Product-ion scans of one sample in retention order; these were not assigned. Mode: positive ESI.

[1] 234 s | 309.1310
strong (>30%): 309.1288
medium (5-30%): 173.0946 196.9471 243.2287 251.0742 259.2398 264.1139 268.0478 273.1828 288.1129 290.1819 293.8948 299.9032 307.1545

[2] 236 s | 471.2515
strong (>30%): 357.1483 453.2367 469.2303 471.2507
medium (5-30%): 99.0262 109.0663 144.1006 171.1197 177.0856 179.0510 189.0381 191.1028 297.9308 357.2759 358.1503 359.1473 377.4004 377.8958

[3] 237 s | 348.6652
strong (>30%): 99.0812 116.0162 121.0985 162.0224 171.1158 185.1402 196.1265 201.1626 219.1806 285.2212 303.2312 332.1867
medium (5-30%): 113.0621 129.0757 142.0239 163.0375 173.0231 189.1351

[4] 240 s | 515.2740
strong (>30%): 147.1161 157.0997 462.2604 515.2770
medium (5-30%): 126.0189 159.1121 162.0191 166.0951 174.0653 195.0094 205.1181 233.1693 351.2144 375.0896 444.2570 477.2135 509.0999 512.3132

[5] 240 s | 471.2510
strong (>30%): 357.1467 471.2500
medium (5-30%): 161.1078 162.0222 163.1134 179.0292 189.0350 196.1290 205.0810 228.1006 239.1809 275.1988 293.2144 294.2135 358.1517 378.2129 454.2173 469.2317

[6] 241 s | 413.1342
strong (>30%): 142.9373 160.9486 293.2128
medium (5-30%): 135.0852 144.9334 165.1315 173.1338 197.1287 201.1304 216.1493 234.1556 253.1972 271.2131 275.1662 300.1325 305.1327 360.1984 413.1402

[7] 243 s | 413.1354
strong (>30%): 142.9384 253.1930 300.1243 413.1380
medium (5-30%): 101.0758 132.0107 135.1177 159.1198 197.1456 249.1468 272.1389 272.2079 275.0839 276.2108 293.2152 335.1783 411.1651 411.2376

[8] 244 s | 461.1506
strong (>30%): 271.2017 345.1681 443.1406 445.1385
medium (5-30%): 113.0578 171.1143 190.1539 213.1675 241.1956 253.1888 254.2080 273.2110 303.2257 377.2104 402.1628 425.1350 444.1428 461.1502

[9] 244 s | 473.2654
strong (>30%): 359.1617 471.2548 473.2633
medium (5-30%): 155.1084 179.0471 179.1466 227.0553 233.1908 239.1217 245.1333 256.1469 277.2059 313.1619 360.1656 454.2163 455.2459 461.1505 471.3217

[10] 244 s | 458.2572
strong (>30%): 443.1433 455.1918 456.1921
medium (5-30%): 99.0816 161.1383 167.0720 175.1470 187.1016 197.1288 199.1134 214.1602 231.0487 241.1059 363.1857 377.1562 444.1426 448.1443 456.2838

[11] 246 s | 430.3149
strong (>30%): 155.0687 430.3155
medium (5-30%): 85.0309 111.0446 125.0596 135.1200 142.9393 149.1328 190.1155 215.1902 253.2215 254.2080 261.1062 297.1164 356.7976 399.1135 407.1785 428.2111

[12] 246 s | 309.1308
strong (>30%): 309.1321
medium (5-30%): 83.0501 161.1307 163.0984 165.1266 167.0154 184.9504 187.0280 196.0092 235.0832 235.1259 253.1486 260.9196 291.1497 293.1716 307.1895
weak (<5%): 184.2036

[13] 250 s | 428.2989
strong (>30%): 428.3004
medium (5-30%): 85.0310 97.0897 99.0817 145.0320 145.0513 160.9489 161.1005 164.1021 176.0576 187.1481 207.1733 213.1125 326.1545 345.1727 388.8956 389.0487 413.1318

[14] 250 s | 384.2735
strong (>30%): 384.2765
medium (5-30%): 96.0876 104.1035 108.0910 109.0996 149.0940 162.0211 163.1509 174.0892 177.1665 184.0762 205.1588 223.1667 223.2455 239.0695 253.1869 351.1404 382.2614

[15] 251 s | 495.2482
strong (>30%): 117.0695 145.0584 337.1084 345.1431 493.2997 495.2495
medium (5-30%): 81.0712 99.0817 116.0182 144.0097 161.1309 179.0470 180.0275 243.2103 262.1082 406.2511 451.2234 464.0936

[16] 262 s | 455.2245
strong (>30%): 455.2248
medium (5-30%): 122.0623 125.0016 161.0751 245.0615 247.2016 258.1700 269.2130 279.1548 302.7413 311.1251 329.4062 335.2001 357.2452 407.8457 409.7180 415.7340 419.2212

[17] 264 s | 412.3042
strong (>30%): 412.3059
medium (5-30%): 85.0272 86.0420 93.0697 111.0824 117.0737 120.0880 139.0769 142.9401 157.0466 159.1192 170.9763 176.1420 179.1333 191.1803 239.0878 319.2000 410.2797

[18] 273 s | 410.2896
strong (>30%): 410.2913
medium (5-30%): 93.0664 99.0678 99.0817 133.0993 189.1648 196.1181 279.1252 314.2208 332.8783 333.0200 333.2163 371.1856 387.7025 392.6748 394.4408 408.2373 408.2783

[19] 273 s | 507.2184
strong (>30%): 265.1047
medium (5-30%): 121.1006 149.9853 161.1308 265.0723 265.1573 266.1069 281.2210 327.1478 333.1908 366.6682 407.0542 451.5152 472.1898 487.1909 489.1785 490.1808 505.1931

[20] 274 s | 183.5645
strong (>30%): 172.0572 179.0212 181.0621
medium (5-30%): 97.9689 113.9639 124.9910 137.0111 137.0904 143.0004 144.0098 159.9700 161.0089 163.0267 163.1724 167.0234 167.1495 169.0136 173.0530

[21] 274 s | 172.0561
strong (>30%): 124.9939 142.9989 145.0190 161.0122 161.0678 163.0503 172.0563

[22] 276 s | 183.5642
strong (>30%): 124.9910 159.9697 172.0565 179.0245 181.0630
medium (5-30%): 97.9689 128.9468 141.9608 142.9970 143.0865 145.0181 161.0126 163.0281 163.0493 172.1556 177.9761 181.0203 182.0415

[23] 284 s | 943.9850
strong (>30%): 943.9913
medium (5-30%): 245.0587 268.1199 317.1861 369.1398 375.2292 383.1674 396.2545 451.3166 453.1970 493.2344 499.2998 562.7003 599.1513 659.0389 721.4042 750.3701 790.7943

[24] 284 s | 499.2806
strong (>30%): 149.0940 179.0616 188.0810 396.2520 443.2427 465.8415 481.2703 482.2729 490.1477 499.2838
medium (5-30%): 145.1016 175.1424 219.0521 378.2481 397.2502 480.2559 497.1964 497.2733

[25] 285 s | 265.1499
strong (>30%): 93.0742 107.0857 113.9916 149.1379 175.1499 199.1165 222.1075 227.1246 232.1007 244.7690 245.1365 253.7736 253.7973 254.1100 254.1447 255.2096 259.1217 263.1518

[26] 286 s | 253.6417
strong (>30%): 111.0721 161.1335 163.1469 167.9951 170.0612 171.1172 173.1290 206.9452 216.9440 217.1259 228.9621 234.9339 235.0957

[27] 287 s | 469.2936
strong (>30%): 161.1309 178.9976 186.9057 227.0975 233.1484 257.1921 271.2135 273.2178 385.7914 414.2955 432.3221 450.1326 450.3136 454.2817 460.0012 460.8108 466.9983 467.3658

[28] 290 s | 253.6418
strong (>30%): 93.0722 107.0829 131.0857 175.1392 195.1349 200.9133 225.1658 235.7525 236.1318 251.2007 252.1169
medium (5-30%): 202.1232

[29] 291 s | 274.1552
strong (>30%): 97.1055 141.0948 149.1136 178.0797 183.0435 197.0956 208.9929 215.1730 227.1277 232.1371 233.1395 236.1381 237.1123 237.1890 251.0274 254.1449 263.1464 272.2643

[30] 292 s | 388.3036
strong (>30%): 388.3052
medium (5-30%): 144.0982 151.0652 151.1093 217.0260 282.1143 290.9019 314.8460 317.8568 327.1983 341.1957 350.8382 358.8737 368.8795 369.2698 370.9172 371.2011 374.3232

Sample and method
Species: Homo sapiens
Mass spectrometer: maXis
Clinical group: healthy
Material: skin swab, armpit
Method: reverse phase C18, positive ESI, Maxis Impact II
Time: Week 6
Study: Lululemon clothes study
